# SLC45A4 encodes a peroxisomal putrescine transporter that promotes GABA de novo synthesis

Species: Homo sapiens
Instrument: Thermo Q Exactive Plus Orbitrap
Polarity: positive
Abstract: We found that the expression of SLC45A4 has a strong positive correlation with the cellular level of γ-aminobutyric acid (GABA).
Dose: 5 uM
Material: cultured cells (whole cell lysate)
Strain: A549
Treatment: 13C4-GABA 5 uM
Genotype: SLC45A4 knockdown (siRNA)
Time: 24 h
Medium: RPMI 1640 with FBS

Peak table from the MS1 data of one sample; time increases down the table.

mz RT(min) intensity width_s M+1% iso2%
115.118 8.91 3.5e4 56 - -
402.210 8.91 3.0e4 15 - -
366.143 8.92 2.0e5 7 - -
114.128 8.92 1.8e5 61 - -
675.103 8.92 1.2e5 9 - -
162.008 8.92 1.0e5 13 - -
179.048 8.92 9.8e4 7 - -
86.097 8.92 6.9e4 185 - -
697.085 8.92 6.7e4 9 - -
280.175 8.92 6.1e4 22 - -
304.059 8.92 5.2e4 7 - -
260.070 8.92 4.0e4 8 - -
351.132 8.92 4.0e4 6 - -
652.167 8.92 3.9e4 6 - -
332.031 8.92 3.8e4 6 - -
211.071 8.92 3.5e4 12 - -
273.253 8.92 3.3e4 34 - -
232.657 8.92 3.0e4 47 - -
258.054 8.92 2.9e4 3 - -
261.053 8.92 2.9e4 5 - -
218.033 8.92 2.1e5 54 - -
177.033 8.92 2.0e5 9 - -
199.039 8.92 1.9e5 47 - -
154.645 8.92 1.3e5 12 - -
149.013 8.92 1.1e5 10 - -
339.133 8.92 8.8e4 7 - -
183.061 8.92 6.2e4 61 - -
233.059 8.92 4.6e4 8 - -
369.004 8.92 3.9e4 9 - -
274.048 8.92 3.6e4 10 - -
112.095 8.92 3.5e4 77 - -
390.081 8.93 7.6e4 10 - -
235.912 8.93 4.5e4 7 - -
134.117 8.93 8.9e4 129 - -
289.048 8.93 7.9e4 9 - -
277.048 8.93 7.4e4 9 - -
265.177 8.93 3.6e4 73 - -
224.128 8.93 3.4e4 138 - -
133.133 8.94 7.2e4 190 - -
288.064 8.94 5.1e4 9 - -
361.078 8.94 4.6e4 9 - -
407.062 8.94 4.1e4 11 - -
355.091 8.94 3.3e4 11 - -
409.046 8.95 1.2e5 13 20 -
428.041 8.95 6.9e4 14 - -
276.064 8.95 5.2e4 8 - -
336.133 8.95 3.1e4 4 - -
390.227 8.95 2.0e5 11 - -
478.323 8.95 1.2e5 14 26 -
340.080 8.95 6.8e4 12 - -
183.024 8.95 5.3e4 68 - -
444.005 8.95 5.2e4 13 - -
259.038 8.95 4.7e4 9 - -
107.120 8.96 5.7e4 60 - -
145.985 8.96 4.2e4 15 - -
273.167 8.96 3.1e4 62 - -
167.169 8.96 1.0e5 63 - -
434.045 8.96 3.1e4 14 - -
407.207 8.97 1.6e5 10 - -
368.019 8.97 1.5e5 16 - -
406.201 8.97 6.3e4 10 - -
385.272 8.97 6.0e4 14 - -
353.058 8.97 5.8e4 13 - -
155.643 8.97 4.4e4 10 - -
195.624 8.98 2.5e5 14 - -
386.277 8.98 1.7e5 16 - -
356.075 8.98 4.9e4 13 - -
450.022 8.98 1.4e5 18 - -
222.112 8.98 3.9e4 85 - -
374.036 8.99 1.4e5 19 - -
367.065 9.00 3.5e4 16 - -
526.008 9.01 4.7e4 17 - -
88.040 9.03 3.6e4 25 - -
183.032 9.04 2.9e4 64 - -
147.168 9.05 1.6e5 68 - -
178.008 9.05 5.8e4 33 - -
532.026 9.06 4.0e4 17 - -
180.109 9.07 3.6e4 25 - -
275.976 9.08 3.0e4 28 - -
232.012 9.09 2.9e4 12 - -
129.139 9.10 1.2e5 68 - -
204.226 9.12 3.3e4 63 - -
253.994 9.13 4.7e4 27 - -
204.016 9.14 5.0e4 59 - -
223.058 9.14 4.4e4 57 - -
173.078 9.14 3.5e4 46 - -
260.044 9.17 8.5e4 56 - -
84.081 9.19 2.9e4 29 - -
154.005 9.20 5.0e4 66 - -
139.018 9.20 3.5e4 73 - -
239.018 9.20 3.1e4 29 - -
141.005 9.22 1.2e5 68 - -
296.956 9.22 3.5e4 27 - -
219.017 9.23 3.2e4 58 - -
299.970 9.23 6.8e4 25 - -
255.980 9.23 6.6e4 26 - -
201.026 9.24 1.3e5 63 - -
378.959 9.24 4.3e4 25 - -
364.016 9.24 3.8e4 23 - -
379.993 9.25 9.4e4 25 - -
340.996 9.25 4.0e4 32 - -
297.007 9.25 4.0e4 25 - -
143.995 9.25 6.6e4 68 - -
98.976 9.26 2.5e5 65 - -
158.996 9.26 1.1e5 60 - -
116.986 9.26 3.3e4 28 - -
420.970 9.27 2.0e5 26 11 -
247.003 9.27 1.8e5 42 - -
185.021 9.27 1.7e5 71 - -
322.989 9.27 5.7e4 23 - -
496.956 9.27 5.6e4 21 - -
281.029 9.27 3.2e4 26 - -
280.953 9.27 4.2e4 38 - -
339.970 9.27 2.9e4 22 - -
223.008 9.28 8.3e4 38 - -
198.989 9.28 1.4e5 41 - -
263.984 9.29 7.1e4 37 - -
177.007 9.29 6.1e4 58 - -
404.992 9.30 6.1e4 27 - -
460.962 9.30 3.3e4 24 - -
225.997 9.30 2.9e4 25 - -
502.973 9.31 7.4e4 23 - -
278.955 9.32 6.6e4 42 - -
91.441 9.36 3.8e4 54 - -
282.932 9.37 3.2e4 45 - -
229.118 9.38 3.1e4 8 - -
344.984 9.40 2.4e5 38 10 -
426.987 9.40 1.1e5 34 - -
136.078 9.40 6.8e4 2 - -
136.078 9.43 6.7e4 14 - -
186.995 9.46 1.4e5 86 - -
210.956 9.48 4.1e4 33 - -
245.113 9.50 7.0e4 7 - -
281.933 9.51 9.4e4 20 - -
183.965 9.53 3.9e4 19 - -
180.894 9.53 3.5e4 30 - -
260.001 9.54 7.0e4 20 - -
204.913 9.54 3.7e4 19 - -
218.974 9.55 8.6e4 26 - -
246.923 9.55 7.1e4 22 - -
240.906 9.55 6.2e4 17 - -
200.128 9.55 5.6e4 399 - -
259.951 9.56 1.2e5 22 - -
322.909 9.56 1.0e5 20 - -
170.117 9.58 5.5e4 857 - -
285.188 9.60 3.0e4 148 - -
284.869 9.61 1.5e5 14 - -
232.169 9.61 3.0e4 232 - -
262.888 9.61 1.7e5 16 - -
274.959 9.63 7.9e4 14 - -
306.851 9.63 6.8e4 16 - -
279.914 9.63 4.0e4 13 - -
437.345 9.65 3.0e4 87 - -
389.215 9.68 4.4e4 105 - -
646.035 9.68 4.0e4 6 - -
348.070 9.68 3.4e4 12 - -
129.102 9.69 2.2e5 282 - -
186.076 9.69 3.1e4 7 - -
630.070 9.69 2.2e5 7 21 -
204.086 9.69 1.2e5 8 - -
625.114 9.69 1.0e5 6 19 -
422.035 9.69 3.8e4 6 - -
652.052 9.71 1.3e5 6 20 -
668.017 9.71 3.9e4 6 - -
138.055 9.71 3.9e4 15 - -
436.341 9.71 1.0e5 88 - -
674.033 9.71 5.2e4 7 - -
184.133 9.72 3.2e4 245 - -
147.080 9.72 3.1e4 205 - -
273.253 9.74 4.1e4 77 - -
176.084 9.77 3.5e4 17 - -
709.082 9.78 3.1e4 7 - -
173.128 9.79 3.4e4 701 - -
702.062 9.79 3.2e4 8 - -
332.561 9.80 5.4e4 7 - -
351.535 9.80 4.1e4 8 - -
154.645 9.80 3.2e4 5 - -
708.079 9.81 1.2e5 8 - -
168.154 9.81 1.2e5 6 - -
175.119 9.81 1.2e5 18 - -
195.624 9.81 7.2e4 6 - -
784.064 9.81 6.7e4 8 - -
478.323 9.81 5.2e4 8 - -
164.056 9.81 4.1e4 10 - -
350.217 9.81 4.1e4 58 - -
110.072 9.81 3.1e4 55 - -
198.185 9.82 4.2e4 208 - -
335.073 9.84 7.8e4 6 - -
124.059 9.85 6.6e4 14 - -
191.066 9.86 3.9e4 8 - -
189.073 9.90 4.3e4 55 - -
447.029 9.91 3.7e4 7 - -
327.079 9.92 2.4e5 7 12 -
350.155 9.92 9.5e4 6 - -
178.122 9.92 3.9e4 237 - -
349.061 9.93 9.1e4 7 - -
371.043 9.93 4.8e4 6 - -
111.056 9.94 5.2e4 170 - -
259.154 9.94 3.7e4 385 - -
325.042 9.94 3.2e4 9 - -
140.107 9.94 3.1e4 797 - -
172.097 9.95 6.0e4 734 - -
216.014 9.99 5.1e4 9 - -
162.907 9.99 1.1e5 70 - -
234.025 9.99 9.0e4 8 - -
405.009 10.00 6.6e4 10 - -
237.996 10.01 5.6e4 9 - -
136.078 10.01 4.3e4 34 - -
584.088 10.03 1.7e5 10 18 -
611.025 10.03 7.1e4 10 - -
589.044 10.04 1.1e5 10 20 -
422.035 10.04 6.6e4 12 - -
184.889 10.06 6.8e4 40 - -
489.114 10.07 4.5e4 7 - -
320.896 10.07 5.0e4 39 - -
112.051 10.07 4.0e4 17 - -
338.341 10.08 5.5e4 128 - -
279.920 10.08 4.8e4 41 - -
282.932 10.09 3.1e4 42 - -
156.948 10.10 4.3e4 63 - -
134.966 10.10 3.1e4 59 - -
204.086 10.12 3.3e4 11 - -
301.212 10.15 3.1e4 170 - -
368.945 10.19 3.1e4 40 - -
234.917 10.19 7.2e4 43 - -
142.086 10.20 3.2e4 690 - -
238.937 10.22 3.0e4 42 - -
204.913 10.26 3.0e4 43 - -
203.091 10.27 3.3e4 238 - -
286.942 10.28 6.6e4 87 - -
251.979 10.28 3.0e4 66 - -
302.973 10.30 1.7e5 87 - -
250.949 10.30 4.6e4 36 - -
107.967 10.31 8.7e4 71 - -
168.946 10.32 1.5e5 72 - -
265.955 10.32 6.4e4 86 - -
189.970 10.33 3.8e4 44 - -
144.927 10.33 1.1e5 77 - -
226.987 10.34 5.8e4 45 - -
502.973 10.34 4.7e4 26 - -
224.979 10.35 3.7e4 90 - -
378.960 10.36 3.8e4 39 - -
244.932 10.38 3.9e4 42 - -
170.057 10.49 5.9e4 15 - -
428.036 10.53 8.6e4 24 - -
297.907 10.55 3.6e4 25 - -
284.879 10.55 3.3e4 16 - -
450.018 10.55 3.3e4 20 - -
262.897 10.56 8.4e4 41 - -
208.169 10.58 3.1e4 236 - -
306.263 10.62 3.2e4 453 - -
249.071 10.63 3.4e4 9 - -
203.150 10.66 3.8e4 20 - -
352.305 10.66 3.2e4 387 - -
382.855 10.66 2.9e4 44 - -
156.042 10.71 9.8e4 20 - -
319.898 10.82 3.5e4 68 - -
380.857 10.84 4.1e4 33 - -
256.889 10.87 4.5e4 57 - -
496.808 10.87 3.6e4 48 - -
373.911 10.88 5.1e4 45 - -
338.892 10.90 1.2e5 72 - -
279.005 10.91 9.0e4 71 - -
398.830 10.91 3.5e4 63 - -
284.959 10.92 3.5e4 99 - -
316.960 10.94 7.4e4 51 - -
395.894 10.94 4.0e4 46 - -
180.109 10.94 5.3e4 134 - -
180.159 10.94 3.1e4 135 - -
158.922 10.95 7.1e4 74 - -
300.891 10.96 8.8e4 61 - -
376.848 10.97 8.4e4 55 - -
474.826 10.97 4.1e4 29 - -
218.984 10.98 2.6e5 77 - -
297.916 10.98 1.8e5 61 - -
316.911 10.99 3.5e4 71 - -
340.883 11.00 4.7e4 73 - -
240.924 11.00 1.8e5 63 - -
218.934 11.00 1.0e5 193 - -
275.934 11.01 1.1e5 53 - -
360.874 11.01 7.3e4 77 - -
360.883 11.02 6.2e4 51 - -
452.844 11.02 3.6e4 28 - -
183.974 11.02 4.6e4 78 - -
382.865 11.04 8.6e4 61 - -
278.880 11.06 4.7e4 65 - -
177.957 11.07 5.5e4 56 - -
236.944 11.07 4.5e4 72 - -
237.978 11.09 1.3e5 78 - -
243.983 11.09 4.6e4 76 - -
354.866 11.11 8.2e4 53 - -
625.004 11.16 7.5e4 9 - -
402.210 11.16 3.0e4 162 - -
598.067 11.18 2.5e5 8 19 -
405.009 11.18 6.2e4 9 - -
422.035 11.18 6.0e4 10 - -
401.050 11.18 5.1e4 9 - -
464.018 11.19 1.4e5 10 15 -
603.023 11.19 1.2e5 9 - -
388.022 11.19 5.0e4 10 - -
366.040 11.20 1.6e5 10 - -
458.001 11.20 4.1e4 9 - -
423.031 11.20 3.6e4 11 - -
583.977 11.20 3.4e4 10 - -
367.134 11.20 1.1e5 7 - -
360.032 11.20 4.3e4 8 - -
399.144 11.21 1.4e5 16 17 -
304.066 11.21 5.6e4 8 - -
501.963 11.21 3.2e4 11 - -
345.062 11.22 1.1e5 10 - -
479.981 11.22 4.7e4 10 - -
486.000 11.22 4.5e4 10 - -
149.128 11.42 5.4e4 128 - -
281.942 11.44 4.1e4 264 - -
337.104 11.48 3.7e4 53 - -
445.382 11.49 3.6e4 100 - -
401.206 11.50 1.0e5 170 - -
449.337 11.50 5.3e4 183 - -
117.114 11.50 3.7e4 155 - -
151.168 11.52 5.2e4 21 - -
335.181 11.52 4.8e4 150 - -
337.898 11.52 4.0e4 21 - -
442.878 11.52 3.1e4 34 - -
286.248 11.52 3.6e4 154 - -
132.140 11.53 3.0e4 28 - -
529.985 11.57 1.4e5 20 12 -
197.193 11.57 5.0e4 34 - -
179.155 11.58 1.4e5 37 - -
551.967 11.58 5.2e4 18 - -
181.167 11.60 3.4e4 36 - -
233.078 11.62 3.5e4 50 - -
135.140 11.64 3.5e4 27 - -
227.925 11.68 3.6e4 138 - -
216.115 11.81 3.3e4 32 - -
357.052 11.86 5.3e4 36 - -
373.100 11.88 5.2e4 33 - -
192.123 11.89 2.0e5 34 - -
313.079 11.89 3.0e4 31 - -
313.088 11.90 1.1e5 35 - -
228.037 11.90 7.8e4 38 - -
326.013 11.92 8.6e4 35 - -
168.154 11.92 7.4e4 19 - -
297.114 11.92 6.7e4 37 - -
202.143 11.92 4.4e4 19 - -
277.086 11.92 3.0e4 37 - -
347.995 11.93 3.7e4 34 - -
335.070 11.94 1.2e5 36 - -
237.093 11.94 1.0e5 36 - -
304.032 11.94 7.2e4 34 - -
288.058 11.94 4.3e4 34 - -
310.040 11.94 3.8e4 38 - -
282.041 11.94 3.5e4 35 - -
271.107 11.94 3.3e4 27 - -
411.056 11.95 3.3e4 38 - -
128.174 11.96 1.0e5 37 - -
319.096 11.96 4.8e4 39 - -
119.118 11.98 7.3e4 43 - -
364.044 12.01 3.6e4 39 - -
291.097 12.01 4.7e4 32 - -
127.143 12.03 2.4e5 44 - -
176.116 12.03 3.8e4 28 - -
127.098 12.09 9.4e4 39 - -
129.113 12.09 4.2e4 45 - -
130.097 12.11 2.0e5 42 - -
197.100 12.11 3.5e4 37 - -
506.957 12.19 3.4e4 34 - -
112.087 12.21 6.6e4 107 - -
502.002 12.23 7.6e4 38 - -
484.975 12.29 3.0e4 35 - -
365.135 12.50 3.2e4 264 - -
161.116 12.52 3.7e4 37 - -
183.098 12.53 3.9e4 28 - -
121.124 12.56 1.5e5 36 - -
121.102 12.56 5.9e4 35 - -
138.128 12.57 1.6e5 36 - -
133.097 12.57 8.6e4 43 - -
140.138 12.57 7.7e4 34 - -
76.103 12.57 6.4e4 36 - -
91.114 12.60 5.8e4 38 - -
173.078 12.63 4.2e4 104 - -
239.665 12.70 3.0e4 109 - -
199.127 12.75 4.7e4 19 - -
613.158 12.76 6.9e4 10 - -
483.991 12.77 4.7e4 17 - -
167.169 12.78 3.4e4 44 - -
177.145 12.78 3.3e4 17 - -
138.136 12.79 8.1e4 18 - -
147.113 12.79 1.2e5 116 - -
166.054 12.81 3.1e4 70 - -
203.223 12.83 1.3e5 51 - -
110.142 12.83 7.8e4 24 - -
107.142 12.83 3.3e4 22 - -
376.923 12.84 4.4e4 47 - -
136.121 12.84 4.2e4 20 - -
275.112 12.84 2.9e4 14 - -
92.131 12.85 1.2e5 22 - -
297.991 12.91 4.4e4 40 - -
260.044 12.93 4.6e4 40 - -
158.996 12.95 6.2e4 45 - -
73.077 12.95 2.9e4 184 - -
